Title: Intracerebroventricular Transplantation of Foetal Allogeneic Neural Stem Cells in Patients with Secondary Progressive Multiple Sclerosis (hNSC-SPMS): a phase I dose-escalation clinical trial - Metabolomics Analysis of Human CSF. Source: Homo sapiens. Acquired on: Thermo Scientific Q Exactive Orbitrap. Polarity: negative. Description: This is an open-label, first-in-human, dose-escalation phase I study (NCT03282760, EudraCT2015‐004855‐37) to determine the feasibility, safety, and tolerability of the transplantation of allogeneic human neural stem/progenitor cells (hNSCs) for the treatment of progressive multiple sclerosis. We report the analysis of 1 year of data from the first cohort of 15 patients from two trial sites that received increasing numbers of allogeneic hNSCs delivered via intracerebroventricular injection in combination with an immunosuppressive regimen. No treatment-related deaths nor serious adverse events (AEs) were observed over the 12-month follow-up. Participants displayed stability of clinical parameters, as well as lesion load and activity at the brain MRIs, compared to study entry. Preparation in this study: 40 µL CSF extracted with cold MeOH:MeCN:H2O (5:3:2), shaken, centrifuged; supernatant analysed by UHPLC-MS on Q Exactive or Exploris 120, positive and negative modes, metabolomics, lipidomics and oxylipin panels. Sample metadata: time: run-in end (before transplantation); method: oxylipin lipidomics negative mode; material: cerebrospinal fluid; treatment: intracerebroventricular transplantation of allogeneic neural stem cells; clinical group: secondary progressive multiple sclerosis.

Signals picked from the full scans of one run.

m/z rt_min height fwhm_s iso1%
163.0506 0.39 4.1e4 12 -
199.0622 0.39 4.0e4 9 -
137.0458 0.39 3.8e4 14 -
217.0729 0.39 3.7e4 10 -
204.0888 0.39 3.6e4 12 -
184.0622 0.39 3.3e4 9 -
168.0407 0.39 3.1e4 9 -
196.0724 0.39 2.9e4 13 -
135.0666 0.39 2.8e4 19 -
283.2647 0.39 2.1e4 6 -
136.0506 0.40 2.8e5 13 -
157.0512 0.40 1.2e5 12 -
126.0298 0.40 6.0e4 12 -
205.0728 0.40 5.9e4 9 -
150.0300 0.40 5.9e4 10 -
230.1046 0.40 3.9e4 22 -
213.0778 0.40 3.3e4 16 -
160.0617 0.40 3.0e4 10 -
153.0297 0.40 2.9e4 8 -
187.9284 0.40 2.4e4 6 -
122.0349 0.40 2.8e5 11 -
121.0508 0.40 1.6e5 23 -
110.0348 0.40 1.4e5 24 -
137.0347 0.40 1.2e5 13 -
191.0570 0.40 6.2e4 8 -
231.0886 0.40 3.5e4 17 -
210.0782 0.40 2.8e4 9 -
270.2159 0.40 2.0e4 5 -
144.0558 0.41 8.9e4 17 -
146.0351 0.41 8.4e4 10 -
214.0733 0.41 4.5e4 9 -
167.0456 0.41 3.2e4 10 -
162.0302 0.41 3.0e4 8 -
108.0555 0.41 2.7e4 15 -
147.0304 0.41 2.6e4 7 -
186.0668 0.41 2.6e4 10 -
200.0574 0.41 2.5e4 7 -
111.0188 0.42 9.2e4 14 -
138.0299 0.42 6.5e4 9 -
179.0568 0.42 6.1e4 10 -
158.0352 0.42 4.2e4 11 -
181.0725 0.42 2.9e4 8 -
159.0304 0.42 2.4e4 6 -
316.0749 0.42 2.1e4 6 -
215.8686 0.42 2.0e4 3 -
159.0669 0.42 1.4e5 16 -
119.0240 0.42 1.0e5 13 -
141.0296 0.42 5.9e4 9 -
172.0510 0.42 4.8e4 10 -
149.0541 0.42 3.6e4 10 -
194.0566 0.42 3.0e4 7 -
195.0883 0.42 2.8e4 19 -
242.1047 0.42 2.7e4 12 -
180.0409 0.42 2.5e4 5 -
143.0353 0.42 2.4e4 6 -
170.0565 0.42 2.3e4 6 -
143.9380 0.42 2.2e4 6 -
140.0344 0.42 2.2e4 9 -
241.0839 0.42 2.2e4 6 -
135.0300 0.42 2.2e4 3 -
177.0776 0.43 9.2e4 17 -
201.0777 0.43 7.5e4 12 -
216.0889 0.43 5.7e4 11 -
144.9225 0.43 3.4e4 22 -
167.0567 0.43 2.6e4 7 -
212.0938 0.43 2.6e4 10 -
131.0432 0.43 2.5e4 11 -
209.0677 0.43 2.3e4 6 -
177.0411 0.43 2.1e4 4 -
171.0670 0.44 1.2e5 15 -
186.0780 0.44 5.9e4 17 -
245.1044 0.44 3.8e4 29 -
104.0422 0.44 3.7e4 18 -
129.0295 0.44 3.0e4 9 -
244.1205 0.44 2.8e4 24 -
259.9992 0.44 2.6e4 11 -
213.1130 0.44 2.0e4 3 -
218.1045 0.44 2.7e4 17 -
272.1158 0.44 2.4e4 5 -
263.1154 0.44 2.2e4 10 -
259.1203 0.45 3.0e4 30 -
208.0726 0.45 2.8e4 11 -
248.1155 0.45 2.1e4 3 -
660.0006 0.45 2.1e4 5 -
658.1585 0.46 2.6e4 6 -
216.8535 0.46 2.6e4 17 -
121.0589 0.46 2.5e4 20 -
122.0713 0.46 2.4e4 23 -
152.0708 0.46 2.3e4 5 -
155.0706 0.46 2.2e4 4 -
205.0980 0.46 2.1e4 4 -
174.0774 0.47 2.9e4 12 -
251.1152 0.47 2.7e4 19 -
231.1251 0.48 2.7e4 8 -
232.1092 0.48 2.4e4 7 -
232.1202 0.48 2.5e4 16 -
249.1358 0.49 2.6e4 7 -
167.0194 0.49 2.3e4 2 -
584.1387 0.49 2.0e4 4 -
355.9452 0.49 2.1e4 4 -
212.1039 0.50 3.1e4 27 -
243.1251 0.50 2.8e4 6 -
132.0656 0.50 2.6e4 8 -
195.8105 0.50 2.6e4 7 -
210.1245 0.50 2.6e4 5 -
223.1199 0.50 2.3e4 5 -
215.1286 0.50 2.1e4 4 -
261.1359 0.51 2.9e4 6 -
140.0819 0.51 2.8e4 8 -
252.1358 0.51 2.2e4 3 -
192.1138 0.52 3.2e4 11 -
249.9784 0.52 2.0e4 4 -
204.9660 0.53 2.7e4 19 -
118.9651 0.53 5.6e4 4 -
216.9951 0.53 4.1e4 3 -
176.0922 0.53 3.9e4 9 -
201.0252 0.53 3.2e4 2 -
323.8848 0.53 3.2e4 8 -
219.1250 0.53 2.9e4 9 -
166.9236 0.53 2.7e4 5 -
126.9876 0.54 9.9e4 4 -
278.9081 0.54 9.1e4 3 -
320.8868 0.54 8.9e4 4 -
184.9029 0.54 7.7e4 3 -
405.8644 0.54 7.4e4 3 -
300.9731 0.54 5.0e4 3 -
290.9414 0.54 4.8e4 4 -
247.0312 0.54 4.5e4 4 -
421.8370 0.54 4.0e4 3 -
325.8891 0.54 3.8e4 3 -
189.0078 0.54 3.8e4 3 -
294.8933 0.54 3.7e4 2 -
178.9484 0.54 3.6e4 2 -
296.8771 0.54 3.5e4 3 -
218.9666 0.54 3.4e4 2 -
289.9229 0.54 3.2e4 2 -
134.8937 0.54 3.1e4 15 -
290.9344 0.55 2.3e5 3 -
129.0033 0.55 2.0e5 4 -
164.9342 0.55 2.0e5 4 -
136.9391 0.55 1.6e5 4 -
120.9537 0.55 1.4e5 4 -
286.9577 0.55 1.4e5 3 -
208.9607 0.55 1.3e5 4 -
255.9803 0.55 1.0e5 3 -
164.9437 0.55 1.0e5 4 -
470.9047 0.55 8.5e4 3 -
294.8802 0.55 7.4e4 3 -
269.9597 0.55 7.2e4 3 -
146.9696 0.55 6.8e4 4 -
102.9875 0.55 6.6e4 4 -
260.9421 0.55 6.5e4 3 -
247.9114 0.55 6.1e4 4 -
434.8673 0.55 5.7e4 2 -
265.8777 0.55 5.5e4 3 -
175.9589 0.55 5.3e4 4 -
330.9492 0.55 5.2e4 2 -
422.8871 0.55 5.2e4 2 -
243.0362 0.55 5.1e4 3 -
305.9275 0.55 4.6e4 3 -
310.9863 0.55 4.6e4 2 -
229.0204 0.55 4.5e4 3 -
488.9024 0.55 4.0e4 2 -
292.9299 0.55 3.9e4 2 -
266.8857 0.55 3.5e4 3 -
219.8454 0.55 3.3e4 3 -
607.0402 0.55 3.3e4 3 -
215.8684 0.55 3.2e4 6 -
210.9498 0.55 3.0e4 3 -
392.8873 0.55 3.0e4 2 -
267.8749 0.55 2.6e4 3 -
171.0143 0.55 3.1e5 4 14
307.9074 0.55 1.5e5 4 -
418.8907 0.55 1.4e5 3 37
217.0203 0.55 1.3e5 4 -
231.9162 0.55 1.2e5 3 -
314.9703 0.55 8.4e4 3 -
294.9467 0.55 8.2e4 2 -
359.9459 0.55 7.9e4 3 -
316.9856 0.55 7.4e4 3 -
503.8677 0.55 7.2e4 2 -
498.9411 0.55 6.7e4 2 -
263.9176 0.55 6.1e4 3 -
308.9056 0.55 5.8e4 3 -
369.9605 0.55 5.7e4 2 -
532.8703 0.55 5.2e4 4 -
280.9052 0.55 4.9e4 2 -
297.8785 0.55 4.7e4 3 -
308.8865 0.55 4.6e4 2 -
332.9633 0.55 4.4e4 2 -
280.9128 0.55 4.4e4 3 -
540.9151 0.55 4.3e4 2 -
428.9163 0.55 3.9e4 1 -
205.0021 0.55 3.7e4 3 -
168.9985 0.55 3.5e4 3 -
343.0016 0.55 3.1e4 2 -
166.9320 0.55 3.1e4 2 -
200.0048 0.55 2.9e4 2 -
114.9874 0.56 2.8e5 5 -
131.9834 0.56 2.8e5 4 11
389.8870 0.56 2.5e5 3 -
284.9957 0.56 2.4e5 3 24
500.9206 0.56 2.2e5 2 48
276.9142 0.56 2.0e5 4 -
384.9606 0.56 1.9e5 3 -
358.9449 0.56 1.7e5 3 -
276.9544 0.56 1.4e5 3 -
516.8978 0.56 1.4e5 2 48
472.9253 0.56 1.3e5 3 -
278.9252 0.56 1.1e5 3 -
234.9351 0.56 9.4e4 3 -
361.8922 0.56 9.3e4 3 -
155.9780 0.56 8.9e4 4 -
289.9496 0.56 8.7e4 3 -
385.9620 0.56 8.7e4 2 -
473.9264 0.56 8.6e4 2 -
421.8885 0.56 8.3e4 3 -
256.9642 0.56 8.1e4 3 -
360.9420 0.56 7.7e4 3 -
139.9830 0.56 7.5e4 4 -
154.9828 0.56 7.2e4 3 -
400.9380 0.56 6.9e4 2 -
376.9105 0.56 6.7e4 2 -
243.9801 0.56 6.5e4 3 -
529.0913 0.56 6.4e4 3 -
398.9760 0.56 6.3e4 2 -
313.9224 0.56 6.2e4 3 -
458.8699 0.56 5.7e4 2 -
122.9509 0.56 5.5e4 3 -
175.9680 0.56 5.0e4 4 -
452.9480 0.56 4.9e4 2 -
331.0013 0.56 4.7e4 2 -
298.8844 0.56 4.5e4 2 -
260.9511 0.56 4.3e4 3 -
378.9073 0.56 3.9e4 2 -
401.9510 0.56 3.9e4 2 -
309.9047 0.56 3.9e4 2 -
416.9109 0.56 3.7e4 2 -
192.9755 0.56 3.5e4 2 -
287.9698 0.56 3.3e4 2 -
143.0191 0.56 3.3e4 3 -
427.9034 0.56 2.9e4 1 -
423.8860 0.56 2.8e4 2 -
322.9418 0.56 2.7e5 3 34
216.9691 0.56 1.1e5 3 -
278.9155 0.56 1.1e5 3 -
302.9299 0.56 9.4e4 4 -
474.9226 0.56 8.4e4 2 44
426.9193 0.56 7.2e4 2 -
200.9888 0.56 7.0e4 4 -
390.9173 0.56 6.9e4 2 -
253.9645 0.56 6.5e4 3 -
391.8839 0.56 6.1e4 2 -
273.9112 0.56 5.0e4 3 -
459.8715 0.56 5.0e4 2 -
236.9328 0.56 4.9e4 3 -
330.9755 0.56 4.7e4 2 -
460.8673 0.56 4.7e4 1 -
266.9252 0.56 4.2e4 2 -
230.9089 0.56 4.2e4 3 -
236.1406 0.56 4.0e4 9 -
197.0050 0.56 3.7e4 3 -
302.9141 0.56 3.7e4 2 -
261.0469 0.56 3.4e4 3 -
257.9776 0.56 3.2e4 1 -
280.9223 0.56 3.2e4 1 -
212.0049 0.56 3.2e4 3 -
172.9934 0.56 2.7e4 3 -
203.0044 0.57 2.6e5 4 -
426.9323 0.57 1.3e5 3 -
457.8747 0.57 1.0e5 4 -
380.9269 0.57 9.2e4 3 -
116.9850 0.57 5.5e4 4 -
142.9827 0.57 5.4e4 3 -
260.9193 0.57 3.6e4 3 -
222.0883 0.57 3.4e4 2 -
100.9323 0.57 3.3e4 19 -
248.1407 0.57 2.8e4 8 -
343.8939 0.57 1.6e5 2 -
239.1149 0.57 1.5e5 3 -
232.9233 0.57 1.0e5 4 -
338.9676 0.57 9.9e4 3 -
356.9244 0.57 9.8e4 4 -
411.8812 0.58 2.7e5 2 -
242.9434 0.58 2.2e5 3 -
292.9747 0.58 1.9e5 1 -
270.9924 0.58 1.7e5 2 -
380.9393 0.58 1.3e5 1 -
338.9797 0.58 9.7e4 1 -
560.8864 0.58 8.7e4 2 -
306.9899 0.58 7.5e4 2 -
285.0079 0.58 7.3e4 3 -
173.0299 0.58 5.2e4 5 -
164.9562 0.58 4.8e4 2 -
406.9673 0.59 1.9e5 2 -
297.9007 0.59 1.6e5 2 -
186.9287 0.59 1.6e5 4 -
614.8951 0.59 1.4e5 2 -
261.9142 0.59 9.4e4 1 -
360.9619 0.59 9.3e4 2 -
479.8685 0.59 9.3e4 2 -
193.9261 0.59 9.3e4 2 -
145.0972 0.59 7.8e4 2 -
154.9952 0.59 7.0e4 2 -
342.8729 0.59 7.0e4 1 -
192.9283 0.59 6.4e4 2 -
547.8567 0.59 6.0e4 1 -
307.1025 0.59 5.1e4 2 -
116.9330 0.59 4.8e4 3 -
336.9420 0.59 4.2e4 1 -
680.0578 0.59 4.2e4 5 -
659.8923 0.59 3.9e4 2 -
764.8482 0.59 3.6e4 2 -
115.9882 0.59 3.5e4 4 -
326.9034 0.59 3.3e5 2 -
496.9502 0.59 3.1e5 2 -
397.8890 0.59 3.0e5 2 -
428.9616 0.59 2.6e5 2 -
748.8712 0.59 2.4e5 2 40
258.9159 0.59 1.9e5 2 -
581.1412 0.59 1.8e5 37 -
433.8755 0.59 1.7e5 2 -
254.9264 0.59 1.5e5 2 -
329.9018 0.59 1.5e5 2 -
598.8536 0.59 1.4e5 2 -
462.8785 0.59 1.4e5 2 -
501.8634 0.59 1.4e5 2 -
666.8408 0.59 1.3e5 2 -
173.1036 0.59 1.3e5 3 -
569.8509 0.59 1.2e5 2 -
530.8659 0.59 1.2e5 2 -
322.9044 0.59 1.2e5 2 -
637.8379 0.59 1.1e5 1 -
371.9013 0.59 9.6e4 2 -
322.9140 0.59 8.6e4 2 -
328.9039 0.59 8.4e4 2 -
171.0015 0.59 7.3e4 2 -
594.8538 0.59 7.3e4 1 -
439.8886 0.59 7.3e4 2 -
129.9746 0.59 7.2e4 2 -
465.8760 0.59 6.4e4 2 -
464.8786 0.59 6.2e4 2 -
507.8763 0.59 5.7e4 2 -
290.9713 0.59 5.1e4 1 -
398.8862 0.59 4.9e4 1 -
335.9166 0.59 4.8e4 2 -
142.9951 0.59 4.4e4 2 -
564.9378 0.60 2.8e5 2 -
632.9256 0.60 2.8e5 2 -
171.0266 0.60 2.6e5 2 -
700.9127 0.60 2.2e5 1 -
254.9169 0.60 1.8e5 3 -
768.8998 0.60 1.6e5 1 -
224.9990 0.60 1.3e5 3 -
390.8888 0.60 8.2e4 5 -
688.9985 0.60 8.0e4 1 -
513.0411 0.60 7.7e4 1 -
304.9480 0.60 7.7e4 1 -
458.8773 0.60 7.7e4 2 -
581.0290 0.60 7.7e4 1 -
553.0237 0.60 6.3e4 1 -
390.9025 0.60 6.1e4 1 -
781.8628 0.60 2.8e5 1 -
378.9185 0.60 2.7e5 2 -
213.0850 0.60 9.2e4 2 -
445.0543 0.60 8.6e4 1 -
621.0109 0.60 7.9e4 1 -
417.0482 0.60 7.5e4 1 -
377.0666 0.60 7.4e4 2 -
662.8396 0.60 7.0e4 1 -
591.9052 0.60 4.8e4 2 -
624.8626 0.61 1.9e5 1 -
310.9312 0.61 1.8e5 2 -
224.0315 0.61 8.0e4 6 -
358.8432 0.62 3.1e5 2 -
724.6564 0.62 2.3e5 2 -
726.6526 0.62 2.2e5 2 -
334.8517 0.62 3.3e5 2 -
602.7037 0.62 3.0e5 2 -
264.8671 0.62 2.8e5 5 -
332.8548 0.62 2.8e5 2 -
714.6274 0.62 2.4e5 2 -
361.0116 0.62 2.2e5 2 -
718.6205 0.62 2.0e5 2 -
544.7451 0.62 1.9e5 1 -
234.8591 0.63 3.3e5 4 -
716.6241 0.63 2.8e5 2 -
324.8229 0.63 2.7e5 4 -
176.8998 0.63 2.6e5 3 -
240.9688 0.63 2.5e5 1 -
164.9264 0.63 2.2e5 3 -
244.8880 0.63 2.0e5 2 -
274.9264 0.63 1.9e5 2 -
292.8180 0.63 1.8e5 3 -
774.5837 0.63 1.8e5 1 -
352.7737 0.63 1.7e5 3 -
784.6115 0.63 1.4e5 1 -
762.5584 0.63 1.2e5 2 -
708.5925 0.64 3.3e5 3 -
476.7575 0.64 3.3e5 2 -
